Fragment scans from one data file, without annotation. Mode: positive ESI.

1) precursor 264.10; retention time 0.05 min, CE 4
235.102[9999]
253.116[3003]
246.190[891]
233.062[490]
175.062[426]
236.104[391]
189.084[327]
193.079[230]
234.764[215]
132.127[199]
233.997[196]
145.042[187]
132.122[180]
81.111[170]
254.121[166]
236.088[163]
121.153[162]
232.158[161]
248.193[161]
234.115[155]
249.015[151]
241.228[145]
85.107[143]
235.038[141]
256.748[140]
211.189[128]
235.016[127]
209.201[125]
253.193[123]

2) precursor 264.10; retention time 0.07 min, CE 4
235.101[9999]
253.117[3772]
246.190[1105]
236.103[657]
233.063[587]
175.064[544]
233.017[413]
236.088[367]
135.176[306]
81.111[304]
254.121[299]
215.000[246]
189.081[231]
205.057[227]
95.133[210]
174.146[208]
187.045[187]
264.103[187]
235.069[175]
249.031[156]
145.042[154]
173.163[150]
246.061[150]
175.041[148]
251.089[144]
252.020[137]
250.182[135]
237.133[129]
254.202[129]
234.003[127]
249.995[126]
216.991[125]

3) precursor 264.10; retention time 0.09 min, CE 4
235.101[9999]
253.118[3003]
246.189[741]
236.105[438]
189.083[382]
234.001[309]
233.066[276]
236.083[219]
235.009[216]
234.068[201]
135.176[179]
175.063[177]
252.018[174]
251.069[172]
109.151[168]
228.173[162]
231.148[156]
135.063[151]
205.058[151]
187.043[139]
217.045[137]
233.017[134]
251.029[134]
207.075[128]
232.154[128]

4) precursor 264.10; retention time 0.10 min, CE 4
235.102[9999]
253.117[3071]
246.191[698]
236.086[607]
233.065[311]
95.132[283]
254.119[280]
232.974[230]
135.178[217]
251.080[216]
193.077[205]
233.059[198]
189.084[194]
135.062[189]
205.059[178]
245.184[178]
248.027[178]
236.101[178]
185.025[174]
228.172[174]
222.209[171]
227.042[162]
246.185[156]
250.174[155]
243.772[152]
219.036[150]
234.002[145]
236.191[145]
174.145[143]
204.051[143]
219.103[143]
129.112[140]
175.065[140]
232.961[136]
205.021[133]

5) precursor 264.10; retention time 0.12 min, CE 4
235.101[9999]
253.118[3103]
246.188[752]
236.106[579]
233.062[467]
234.002[337]
236.084[267]
95.131[231]
109.151[225]
93.108[206]
252.018[189]
228.172[179]
254.115[168]
205.061[160]
72.080[160]
193.078[160]
230.980[158]
121.155[154]
261.174[153]
233.156[149]
81.111[144]
251.077[140]
235.061[138]
135.175[132]
176.065[132]
254.123[129]
137.100[126]
247.263[126]
247.103[124]

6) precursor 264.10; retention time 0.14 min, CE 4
235.101[9999]
253.117[4255]
246.193[1020]
236.106[640]
233.064[438]
233.159[410]
135.061[379]
246.185[369]
252.020[348]
95.131[334]
236.085[297]
132.122[273]
175.061[259]
255.094[254]
233.007[248]
260.212[248]
247.194[245]
235.048[231]
193.078[211]
187.044[204]
233.025[195]
204.213[187]
246.070[187]
248.178[187]
249.191[178]
241.161[176]

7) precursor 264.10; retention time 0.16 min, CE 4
235.101[9999]
253.117[3388]
236.108[911]
246.188[564]
233.067[386]
254.120[298]
135.062[268]
241.748[257]
175.065[255]
174.148[254]
233.009[254]
132.125[243]
234.007[233]
252.018[224]
236.084[220]
109.149[199]
215.003[188]
254.101[181]
186.034[176]
193.079[176]
250.240[176]
238.223[172]
249.157[158]
235.280[151]
250.255[149]
235.007[143]
247.195[138]
163.212[137]
207.094[136]
233.062[135]
219.105[135]

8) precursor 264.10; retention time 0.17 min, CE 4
235.102[9999]
253.118[3318]
236.105[649]
234.000[637]
246.189[624]
236.087[454]
215.002[374]
132.125[355]
187.042[311]
233.063[301]
254.122[263]
135.063[246]
109.150[243]
251.813[231]
247.192[228]
205.058[217]
237.197[216]
250.171[211]
232.025[202]
198.191[192]
175.062[165]
234.061[163]
235.989[159]
250.001[158]
185.030[156]
193.077[156]
249.089[151]

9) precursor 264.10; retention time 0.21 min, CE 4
235.101[9999]
253.118[3091]
246.189[917]
236.105[587]
251.028[494]
233.064[437]
236.084[330]
252.019[309]
95.131[278]
219.261[273]
175.063[259]
249.241[259]
121.158[254]
174.147[252]
250.057[245]
205.061[214]
132.119[202]
251.249[202]
187.043[200]
254.125[170]
249.130[169]
149.109[169]
251.140[164]
193.125[159]
219.039[159]
260.167[154]
251.078[153]
233.008[152]

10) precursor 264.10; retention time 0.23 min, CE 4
235.101[9999]
246.190[2558]
253.117[2313]
132.124[703]
228.171[641]
247.194[514]
233.066[383]
175.063[331]
236.108[311]
135.062[292]
236.102[283]
254.119[279]
235.081[269]
234.003[263]
233.058[254]
95.133[249]
249.129[221]
236.074[200]
149.197[175]
214.998[175]
210.158[170]
230.208[163]
260.926[161]
223.211[159]
244.222[159]
236.088[156]
188.018[147]
195.965[147]
220.989[141]
193.074[141]
121.153[140]
243.084[140]
171.068[138]
211.160[138]
248.283[138]
235.188[134]

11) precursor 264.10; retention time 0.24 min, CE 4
246.189[9999]
235.101[3612]
132.123[2136]
228.174[1352]
253.118[1177]
174.147[1123]
247.193[1053]
210.157[592]
114.106[439]
248.195[250]

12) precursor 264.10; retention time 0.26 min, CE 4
246.189[9999]
132.123[2233]
228.173[1333]
247.193[1176]
174.147[1147]
235.101[844]
210.158[649]
114.107[518]
253.117[246]

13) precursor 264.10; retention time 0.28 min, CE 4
246.189[9999]
132.123[2162]
228.173[1264]
247.192[1046]
174.147[1006]
210.158[694]
114.107[461]

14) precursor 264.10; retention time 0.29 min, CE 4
246.189[9999]
132.123[2011]
228.173[1250]
247.193[1020]
174.147[972]
210.158[643]
114.107[380]

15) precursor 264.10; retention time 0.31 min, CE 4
246.189[9999]
132.123[1978]
228.173[1190]
247.193[1071]
174.147[853]
210.157[660]
114.107[405]

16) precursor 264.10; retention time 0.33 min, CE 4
246.189[9999]
132.123[2018]
228.173[1250]
247.193[1098]
174.147[876]
210.157[693]
114.107[410]

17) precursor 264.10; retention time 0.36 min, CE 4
246.189[9999]
132.123[1921]
228.173[1188]
247.193[1114]
174.147[822]
210.158[676]
114.107[375]

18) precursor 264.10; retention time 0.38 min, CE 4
246.189[9999]
132.123[1914]
228.173[1242]
247.193[1076]
174.147[793]
210.158[698]
114.107[376]

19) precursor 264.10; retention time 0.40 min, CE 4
246.189[9999]
132.123[1940]
228.173[1205]
247.193[1044]
174.147[792]
210.158[707]
114.107[403]

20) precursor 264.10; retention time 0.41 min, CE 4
246.189[9999]
132.123[1939]
228.173[1224]
247.193[1079]
174.147[824]
210.157[677]
114.107[387]

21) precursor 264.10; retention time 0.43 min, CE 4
246.189[9999]
132.123[1961]
228.173[1178]
247.193[1037]
174.147[803]
210.158[679]
114.107[411]

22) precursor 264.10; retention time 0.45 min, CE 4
246.189[9999]
132.123[1915]
228.173[1218]
247.193[1037]
174.147[821]
210.158[635]
114.107[365]

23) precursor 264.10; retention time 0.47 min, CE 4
246.189[9999]
132.123[1969]
228.173[1256]
247.193[1099]
174.147[920]
210.158[642]
114.107[367]

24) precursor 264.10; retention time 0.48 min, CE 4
246.189[9999]
132.123[1925]
228.173[1263]
247.193[985]
174.147[883]
210.158[694]
114.107[376]

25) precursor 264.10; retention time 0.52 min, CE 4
246.189[9999]
132.123[2035]
228.173[1243]
247.193[1091]
174.147[1067]
210.158[726]
114.107[396]

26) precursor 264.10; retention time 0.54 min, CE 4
246.189[9999]
132.123[2176]
228.173[1264]
247.193[1099]
174.147[1031]
210.157[694]
114.107[405]

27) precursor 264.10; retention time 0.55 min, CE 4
246.189[9999]
132.123[2142]
228.173[1203]
247.193[1191]
174.147[1062]
210.158[665]
114.107[385]

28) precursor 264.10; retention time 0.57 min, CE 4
246.189[9999]
132.123[2234]
228.173[1291]
174.147[1093]
247.193[1092]
210.158[731]
114.107[428]
235.102[357]

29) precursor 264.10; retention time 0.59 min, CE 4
246.189[9999]
132.123[2098]
228.174[1256]
174.147[1117]
247.193[1014]
210.157[721]
114.107[419]
235.101[405]

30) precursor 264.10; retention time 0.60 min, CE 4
246.189[9999]
132.123[2322]
228.173[1290]
174.147[1195]
247.193[1048]
210.157[649]
235.101[514]
114.107[393]

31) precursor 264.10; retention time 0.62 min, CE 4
246.189[9999]
132.123[2221]
228.173[1288]
247.192[1166]
174.147[1159]
210.158[777]
235.101[647]
114.107[472]
253.117[242]

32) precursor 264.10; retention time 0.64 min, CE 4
246.189[9999]
132.123[2175]
174.147[1228]
228.173[1129]
247.192[1097]
235.101[912]
210.157[737]
114.107[433]
253.117[256]

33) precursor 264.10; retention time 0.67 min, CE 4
246.189[9999]
132.123[2375]
235.101[1411]
228.173[1368]
174.147[1323]
247.193[1176]
210.157[721]
253.117[492]
114.107[451]
205.059[334]

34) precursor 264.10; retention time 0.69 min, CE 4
246.189[9999]
132.123[2341]
235.101[1373]
247.193[1248]
174.147[1246]
228.173[1234]
210.157[684]
253.117[536]
114.107[526]
205.060[303]

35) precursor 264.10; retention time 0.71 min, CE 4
246.189[9999]
132.123[2383]
235.101[1848]
228.173[1241]
174.147[1180]
247.192[1099]
253.117[730]
210.158[698]
114.107[464]
205.059[389]

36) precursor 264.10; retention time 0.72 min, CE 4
246.189[9999]
132.123[2411]
235.102[1890]
228.173[1366]
247.192[1282]
174.147[1165]
253.117[773]
210.159[766]
205.060[497]
114.107[402]

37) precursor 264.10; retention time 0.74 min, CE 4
246.189[9999]
132.123[2511]
235.102[2489]
174.147[1353]
228.173[1340]
247.193[1234]
253.116[840]
210.158[744]
205.060[462]
114.107[392]

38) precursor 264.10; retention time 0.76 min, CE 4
246.189[9999]
235.102[2523]
132.123[2490]
228.173[1483]
174.147[1116]
247.193[1031]
253.117[895]
210.158[720]
205.059[453]
114.107[421]
187.044[306]
175.039[243]

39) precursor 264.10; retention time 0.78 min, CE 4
246.189[9999]
235.102[2877]
132.123[2027]
228.174[1665]
174.147[1240]
247.193[1147]
253.118[1046]
210.158[674]
114.107[530]
205.060[448]
175.040[299]

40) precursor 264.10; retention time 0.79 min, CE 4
246.189[9999]
235.101[3749]
132.123[2225]
247.192[1306]
228.173[1242]
174.147[1224]
253.116[1160]
210.157[658]
205.059[524]
114.107[439]
187.044[363]

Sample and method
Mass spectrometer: Waters SYNAPT G2-S
